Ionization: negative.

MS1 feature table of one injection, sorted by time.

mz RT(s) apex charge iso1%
667.202 257 2.8e1 - -
410.012 257 2.4e1 - -
113.023 257 2.4e1 - -
372.045 257 1.9e1 - -
206.971 257 9.1e0 - -
115.916 257 6.1e0 - -
101.025 258 5.0e1 - -
657.162 258 9.1e0 - -
162.983 258 9.1e0 - -
1360.362 259 1.1e1 - -
430.134 260 9.1e0 - -
178.984 261 8.7e0 - -
118.991 261 7.9e0 - -
127.871 261 6.4e0 - -
739.202 262 3.8e1 - -
372.046 262 1.5e1 - -
125.877 262 1.1e1 - -
102.946 262 1.8e1 - -
103.917 262 1.0e1 - -
115.921 262 1.0e1 - -
441.281 263 3.1e1 - -
611.174 263 1.6e1 - -
975.350 263 7.1e0 - -
530.110 263 4.9e1 - -
510.042 263 2.7e1 - -
179.053 263 2.5e1 - -
101.024 263 1.4e1 - -
520.056 263 9.1e0 - -
829.309 264 2.0e1 - -
567.068 264 8.1e0 - -
134.861 264 7.1e0 - -
697.199 264 3.4e1 - -
860.230 264 4.1e0 - -
510.197 265 2.2e1 - -
975.350 265 7.1e0 - -
205.049 265 6.1e0 - -
777.250 266 1.7e1 - -
125.874 266 1.4e1 - -
620.137 266 1.3e1 - -
582.170 266 1.2e1 - -
